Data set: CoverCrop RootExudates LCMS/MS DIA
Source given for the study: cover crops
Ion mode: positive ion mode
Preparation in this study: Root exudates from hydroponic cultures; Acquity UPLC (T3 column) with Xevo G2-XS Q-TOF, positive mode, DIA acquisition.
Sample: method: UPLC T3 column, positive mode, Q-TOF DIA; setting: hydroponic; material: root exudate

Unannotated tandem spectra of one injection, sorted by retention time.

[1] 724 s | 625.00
strong (>30%): 367.1893 375.3231 558.6793 583.3915
medium (5-30%): 100.0764 124.0870 142.9387 201.0467 279.0939 309.2794 368.1931 383.3131 431.3490 443.3345 475.3751 487.3658 491.4165 531.3953 544.0040 544.3386 559.0143 559.3490 573.3563 573.6891 583.8934 584.3940 605.4066 617.4611

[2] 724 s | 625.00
strong (>30%): 201.0468 367.1892 583.3915 583.8923
medium (5-30%): 100.0760 124.0868 142.9388 279.0942 309.2797 368.1931 375.3232 383.3125 431.3495 443.3352 475.3752 487.3633 529.3293 531.3944 544.0033 544.3382 544.6723 558.6785 559.0142 559.3493 573.3542 573.6890 584.3938 605.4062

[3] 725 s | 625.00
strong (>30%): 367.1891 544.0043 544.3387 583.3922 583.8927
medium (5-30%): 100.0765 124.0863 133.0867 142.9388 201.0467 279.0936 309.2792 368.1934 375.3239 383.3127 431.3485 443.3355 475.3759 529.3278 529.6640 531.3946 544.6725 558.6786 559.0135 559.3474 573.3566 584.3956 605.4078

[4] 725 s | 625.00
strong (>30%): 367.1893 544.0031 544.3379 583.3912 583.8929
medium (5-30%): 100.0761 124.0876 133.0862 142.9386 201.0466 279.0937 368.1930 375.3240 383.3140 431.3492 443.3339 475.3769 529.3272 529.6628 529.9999 531.3913 544.6710 558.6782 559.0119 559.3485 584.3956 605.4053 617.4623

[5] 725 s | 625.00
strong (>30%): 279.0946 367.1894 529.3286 544.0048 583.3920 583.8936
medium (5-30%): 100.0760 124.0870 133.0863 142.9392 201.0471 368.1937 375.3240 431.3490 443.3356 475.3780 487.3637 514.6526 514.9884 529.6614 529.9976 531.3916 544.3384 544.6733 558.6798 559.0130 584.3966 605.4073

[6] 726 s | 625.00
strong (>30%): 279.0937 367.1896 529.3291 529.6625 583.3922 583.8937
medium (5-30%): 100.0767 124.0871 133.0864 142.9387 201.0467 368.1920 375.3241 431.3504 443.3344 457.3496 475.3775 487.3650 514.6534 514.9872 529.9975 531.3909 544.0037 544.3384 584.3948 591.3752 605.4078 617.4600

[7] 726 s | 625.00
strong (>30%): 201.0467 279.0936 367.1889 514.6525 529.3276 529.6629 583.3915 583.8931
medium (5-30%): 100.0762 124.0872 133.0866 142.9389 368.1923 375.3239 431.3494 443.3336 475.3769 487.3658 499.9778 514.9872 515.3229 529.9971 531.3934 544.0029 544.3383 584.3952 591.3731 605.4073

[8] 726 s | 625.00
strong (>30%): 367.1886 514.6527 529.3298 583.3911 583.8933
medium (5-30%): 100.0761 124.0865 133.0866 177.1131 201.0461 279.0932 298.3100 368.1930 375.3228 431.3493 443.3346 475.3768 487.3648 499.9787 500.3120 514.9870 515.3219 529.6619 529.9977 531.3923 584.3948 591.3748 605.4085

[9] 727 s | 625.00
strong (>30%): 367.1891 514.6533 583.3913 583.8936
medium (5-30%): 100.0758 124.0870 133.0864 142.9385 177.1128 201.0465 279.0938 298.3113 368.1919 375.3231 431.3499 443.3355 457.3501 475.3759 487.3675 499.9781 500.3137 514.9870 515.3209 529.3286 529.6636 584.3948 591.3738

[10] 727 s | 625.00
strong (>30%): 367.1900 583.3917 583.8933
medium (5-30%): 100.0764 124.0863 133.0874 177.1123 201.0469 279.0941 298.3105 368.1922 375.3236 431.3491 443.3355 475.3752 487.3696 499.9774 500.3124 514.6534 514.9885 529.3277 531.3912 584.3942 591.3723

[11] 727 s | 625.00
strong (>30%): 367.1888 583.3919 583.8926
medium (5-30%): 89.0600 100.0761 124.0868 133.0870 177.1130 201.0465 279.0943 368.1930 375.3246 431.3494 475.3764 485.3021 487.3649 499.9778 500.3113 514.6534 514.9872 569.3597 573.4310 584.3947 591.3734

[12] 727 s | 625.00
strong (>30%): 367.1893 583.3923 583.8939
medium (5-30%): 89.0601 100.0761 124.0865 133.0864 177.1139 201.0467 279.0938 375.3234 431.3500 443.3346 475.3777 485.3028 487.3655 499.9789 500.3124 514.6515 514.9870 531.3936 547.3451 584.3952

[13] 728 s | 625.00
strong (>30%): 367.1896 583.3917 583.8939
medium (5-30%): 89.0596 100.0759 133.0871 177.1126 201.0468 279.0941 368.1927 431.3497 443.3338 475.3772 485.3044 487.3675 499.9776 500.3136 547.3491 573.4363 584.3951 591.3764

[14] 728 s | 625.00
strong (>30%): 367.1891 583.3920 583.8931
medium (5-30%): 89.0602 100.0763 133.0861 166.0903 177.1123 201.0471 279.0937 368.1935 431.3515 443.3347 475.3772 485.3031 487.3661 499.9767 531.3954 573.4343 584.3940

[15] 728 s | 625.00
strong (>30%): 367.1891 583.3920 583.8935
medium (5-30%): 89.0603 95.0859 100.0757 133.0865 144.0772 177.1123 201.0465 279.0943 283.2640 319.3007 431.3489 443.3366 475.3755 485.3027 487.3673 573.4335 584.3942

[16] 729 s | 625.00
strong (>30%): 367.1891 583.3919 583.8934
medium (5-30%): 89.0601 95.0857 100.0760 109.1011 133.0869 144.0770 177.1131 201.0464 279.0943 283.2637 311.2950 319.3010 431.3490 443.3371 475.3759 487.3654 522.5973 573.4330 584.3943

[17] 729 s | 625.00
strong (>30%): 283.2632 311.2943 367.1890 522.5972 523.6002 583.3918 583.8935
medium (5-30%): 89.0602 95.0862 100.0761 109.1014 133.0870 177.1127 201.0469 279.0937 319.3000 431.3496 443.3362 455.3353 487.3665 573.4351 584.3943

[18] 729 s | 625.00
strong (>30%): 522.5971 523.6006 583.3911
medium (5-30%): 89.0599 95.0861 109.1010 133.0871 177.1123 201.0466 279.0933 283.2633 311.2947 319.2991 367.1890 443.3378 524.6031 583.8934 584.3929 606.3958
weak (<5%): 100.0762 144.0774 188.1031 431.3487 455.3351

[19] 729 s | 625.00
strong (>30%): 522.5974 523.6010
medium (5-30%): 133.0873 283.2641 311.2949 319.3008 367.1892 524.6043 583.3915 583.8932 584.3932 606.3946
weak (<5%): 89.0601 201.0468 279.0939

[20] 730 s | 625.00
strong (>30%): 522.5977 523.6007
medium (5-30%): 133.0867 283.2640 311.2953 367.1893 524.6046 583.3924 583.8937 606.3953 606.8958

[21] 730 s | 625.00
strong (>30%): 522.5975 523.6008
medium (5-30%): 133.0864 283.2641 311.2952 524.6044 583.3920 583.8936 584.3882 606.3950 606.8963
weak (<5%): 367.1888

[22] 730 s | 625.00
strong (>30%): 522.5972 523.6005
medium (5-30%): 133.0868 283.2634 524.6041 583.3919 583.8937 584.3865 606.3941 606.8961 607.3979
weak (<5%): 311.2946 367.1890

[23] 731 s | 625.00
strong (>30%): 522.5973 523.6010 606.3945
medium (5-30%): 133.0864 283.2632 524.6035 583.3914 583.8937 584.3839 584.8852 606.8964 607.3979
weak (<5%): 311.2945 367.1892

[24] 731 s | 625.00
strong (>30%): 522.5976 523.6010 606.3947 606.8967
medium (5-30%): 133.0866 524.6043 583.3912 583.8933 584.3834 584.8842 585.3854 607.3987 614.3817
weak (<5%): 89.0601 177.1127 201.0472 279.0935 283.2640 311.2949 367.1894 543.3885 607.8997 614.8835

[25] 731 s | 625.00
strong (>30%): 522.5977 523.6011 584.3826 606.3944 606.8963
medium (5-30%): 133.0866 279.0936 524.6046 562.3691 562.8704 583.3920 583.8929 584.8842 585.3856 607.3981 607.8995 614.3809 614.8839
weak (<5%): 89.0598 177.1125 201.0467 283.2641 311.2957 367.1892

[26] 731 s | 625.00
strong (>30%): 522.5978 584.3826 584.8838 606.3949 606.8968
medium (5-30%): 133.0866 523.6011 562.3692 562.8699 583.3922 583.8940 585.3853 607.3984 607.9005 614.3813 614.8832
weak (<5%): 89.0603 177.1130 201.0471 279.0931 592.3699

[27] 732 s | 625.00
strong (>30%): 522.5976 584.3820 584.8834 606.3945 606.8965
medium (5-30%): 133.0868 279.0944 523.6011 562.3682 562.8713 563.3728 583.3917 583.8939 585.3859 592.3684 607.3984 607.8993 614.3807 614.8829
weak (<5%): 89.0602 177.1123 201.0470 540.3555 546.3553 585.8869 592.8712

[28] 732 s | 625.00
strong (>30%): 522.5978 562.3688 584.3819 584.8837 606.3950 606.8967
medium (5-30%): 133.0869 201.0471 279.0939 523.6016 540.3555 562.8703 563.3719 583.3923 583.8933 585.3857 585.8857 592.3691 607.3984 614.3796
weak (<5%): 89.0605 177.1126 540.8571 607.9001

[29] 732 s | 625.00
strong (>30%): 522.5978 562.3687 562.8707 584.3820 584.8839 606.3951 606.8970
medium (5-30%): 133.0867 201.0468 279.0942 523.6009 540.3556 540.8568 563.3718 583.3922 583.8935 585.3859 585.8865 592.3700 607.3986 614.3802
weak (<5%): 89.0599 592.8708

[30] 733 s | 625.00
strong (>30%): 522.5981 540.3558 562.3685 562.8704 584.3823 584.8840 606.3953
medium (5-30%): 89.0602 133.0865 201.0470 279.0942 523.6009 540.8574 541.3593 563.3721 570.3553 583.3922 583.8937 585.3853 585.8865 592.3701 606.8966 607.3995
weak (<5%): 177.1127 310.3114 439.3194 518.3435 563.8727

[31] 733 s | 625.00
strong (>30%): 540.3553 562.3686 562.8700 584.3817 584.8835
medium (5-30%): 133.0865 201.0467 279.0940 310.3106 518.3431 522.5976 523.6005 540.8569 541.3580 563.3712 563.8738 570.3530 583.3917 583.8929 585.3856 592.3698 606.3945 606.8957
weak (<5%): 89.0603 177.1131 439.3181 546.3563 607.3979

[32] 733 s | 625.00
strong (>30%): 540.3553 540.8571 562.3684 562.8701 584.3823
medium (5-30%): 89.0602 133.0867 201.0468 279.0943 310.3109 518.3422 518.8439 522.5976 523.6011 541.3583 563.3716 563.8726 570.3548 583.3920 583.8938 584.8835 585.3848 606.3950
weak (<5%): 177.1128 439.3184 443.3384 546.3553 606.8958

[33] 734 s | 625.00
strong (>30%): 518.3448 540.3575 540.8588 562.3708 562.8727 584.3843
medium (5-30%): 72.0446 89.0601 100.0760 133.0863 201.0471 242.2492 279.0945 310.3117 518.8463 519.3475 522.5997 523.6040 541.3605 563.3740 570.3555 583.3937 583.8947 584.8856 585.3873
weak (<5%): 546.3577 606.3970 613.3436

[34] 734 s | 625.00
strong (>30%): 518.3422 540.3549 540.8569 562.3682 562.8699
medium (5-30%): 89.0599 133.0864 201.0468 242.2481 279.0943 310.3111 324.3261 443.3389 496.3286 518.8439 519.3455 522.5974 523.6010 541.3586 563.3714 583.3922 583.8934 584.3834 584.8840 613.3412
weak (<5%): 177.1129 541.8591 585.3868

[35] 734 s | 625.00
strong (>30%): 518.3422 518.8439 540.3555 540.8574 562.3687
medium (5-30%): 89.0601 133.0870 201.0467 242.2488 279.0942 310.3113 324.3262 443.3403 496.3291 496.8310 519.3452 522.5975 523.6013 541.3583 562.8698 563.3726 583.3922 584.3835 584.8852 613.3406
weak (<5%): 100.0760 529.4095 583.8936

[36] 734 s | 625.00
strong (>30%): 496.3292 518.3422 518.8441 540.3552 540.8567 562.3683
medium (5-30%): 89.0604 100.0762 133.0864 177.1126 201.0468 242.2483 279.0946 310.3105 311.2955 324.3267 443.3398 496.8308 519.3450 522.5969 523.6013 529.4078 541.3574 562.8699 563.3726 583.3923 584.3849 613.3419

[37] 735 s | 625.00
strong (>30%): 496.3288 518.3419 518.8436 540.3553 540.8563
medium (5-30%): 100.0757 133.0868 177.1128 201.0464 242.2482 279.0932 310.3110 311.2950 324.3260 443.3395 474.3163 496.8304 497.3321 519.3458 522.5974 523.6006 541.3583 562.3691 562.8701 569.3156 583.3926 613.3416
weak (<5%): 89.0599

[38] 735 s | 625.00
strong (>30%): 496.3292 496.8318 518.3421 518.8441 540.3552
medium (5-30%): 89.0600 100.0763 133.0870 201.0470 242.2481 279.0933 310.3103 311.2949 443.3400 474.3162 474.8188 489.3900 497.3325 519.3461 522.5975 529.4098 540.8571 541.3578 548.6119 562.3690 569.3150 583.3926 613.3412

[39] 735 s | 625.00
strong (>30%): 496.3292 496.8312 518.3420 518.8443
medium (5-30%): 89.0601 100.0759 124.0865 133.0867 201.0470 279.0940 311.2950 443.3401 474.3163 474.8180 487.3267 489.3912 497.3331 519.3471 522.5973 523.6014 529.4094 540.3550 540.8566 548.6130 569.3143 575.4198 583.3937 613.3409

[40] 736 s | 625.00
strong (>30%): 474.3167 496.3296 496.8311 518.3429 518.8441
medium (5-30%): 89.0598 100.0759 124.0868 133.0869 201.0465 279.0940 311.2953 443.3397 474.8190 475.3217 487.3652 489.3924 497.3330 519.3466 522.5981 523.6010 529.4086 540.3557 540.8575 548.6128 569.3170 583.3928 613.3416

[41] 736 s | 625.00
strong (>30%): 474.3162 496.3295 496.8307 518.3428
medium (5-30%): 100.0760 124.0871 133.0871 201.0466 207.0329 279.0940 311.2951 443.3403 452.3021 469.0816 474.8183 475.3200 487.3232 489.3901 497.3320 518.8445 519.3463 522.5973 525.2887 529.4074 548.6138 569.3147 583.3928 613.3395

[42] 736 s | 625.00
strong (>30%): 474.3165 474.8192 496.3298 496.8317
medium (5-30%): 100.0764 124.0871 133.0867 201.0469 279.0942 311.2949 443.3410 452.3038 452.8062 475.3220 487.3270 487.3678 489.3904 497.3336 518.3438 518.8445 522.5977 529.4096 548.6138 562.4079 569.3151 575.4186 583.3926 613.3433

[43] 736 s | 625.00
strong (>30%): 201.0467 452.3033 474.3171 474.8186 496.3297 496.8315 562.4078
medium (5-30%): 100.0760 124.0877 133.0869 279.0937 311.2952 443.3404 452.8054 457.3492 475.3205 487.3284 487.3693 489.3891 497.3327 518.3426 522.5983 529.4123 548.6140 563.4105 569.3156 583.3936 613.3418

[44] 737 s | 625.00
strong (>30%): 201.0472 279.0940 452.3027 474.3159 474.8182 496.3290 562.4077
medium (5-30%): 100.0761 124.0872 133.0875 311.2959 443.3396 452.8040 457.3505 475.3203 487.3240 487.3668 489.3896 496.8309 522.5963 529.4111 536.6137 548.6125 563.4120 569.3167 575.4166 583.3900 613.3420

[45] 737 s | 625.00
strong (>30%): 201.0466 279.0950 443.3404 452.3040 452.8051 474.3169 474.8193 522.5986 548.6130 562.4096 563.4120
medium (5-30%): 100.0763 124.0877 133.0864 311.2947 457.3506 475.3196 489.3933 496.3291 496.8309 501.3816 529.4117 531.3911 536.6148 545.4116 575.4183 583.3918

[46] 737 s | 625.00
strong (>30%): 100.0761 201.0461 279.0937 443.3398 452.3027 452.8045 474.3170 474.8182 522.5978 536.6137 548.6121 562.4091 563.4114
medium (5-30%): 124.0872 133.0869 311.2953 430.2903 457.3524 471.2382 487.3248 487.3653 489.3912 501.3843 529.4111 531.3909 545.4115 549.6176 583.3933

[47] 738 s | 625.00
strong (>30%): 100.0764 201.0469 279.0950 443.3401 452.3028 452.8051 474.3164 489.3919 522.5981 536.6140 548.6141 562.4094 563.4120
medium (5-30%): 124.0872 133.0862 311.2947 430.2907 457.3517 471.2389 474.8207 485.3819 487.3686 501.3821 529.4124 531.3954 545.4153 549.6180 575.4203

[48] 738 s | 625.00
strong (>30%): 100.0762 124.0869 133.0865 201.0465 279.0936 430.2892 443.3380 452.3027 452.8060 471.2373 485.3819 487.3656 489.3914 501.3822 522.5973 536.6137 548.6138 562.4079 563.4090 612.4114
medium (5-30%): 311.2957 369.2991 457.3495 474.3159 529.4113 531.3941 537.6180 575.4141

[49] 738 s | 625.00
strong (>30%): 100.0760 124.0874 133.0866 201.0471 279.0945 430.2906 443.3379 452.3029 457.3500 471.2369 485.3817 487.3647 489.3917 522.5973 536.6132 548.6146 562.4076 608.4594 612.4122
medium (5-30%): 369.2981 452.8051 501.3775 503.4062 531.3914 537.6161 545.4133 549.6182 612.9134

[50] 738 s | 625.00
strong (>30%): 100.0761 124.0871 133.0865 201.0468 279.0937 430.2916 443.3391 457.3506 471.2365 485.3812 487.3647 489.3910 501.3840 522.5977 536.6133 548.6137 575.4205 608.4597 612.4117 612.9141
medium (5-30%): 369.2975 399.3082 413.3259 529.4145 537.6180 545.4120 562.4080 619.4073

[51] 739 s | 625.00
strong (>30%): 100.0760 124.0871 133.0871 201.0465 279.0944 369.2988 443.3394 471.2380 485.3818 487.3664 489.3914 501.3844 522.5979 536.6135 548.6138 550.4091 575.4202 608.4616 612.4125 612.9146
medium (5-30%): 175.0167 397.2002 399.3090 457.3510 529.4131 531.3883 545.4113 613.4176
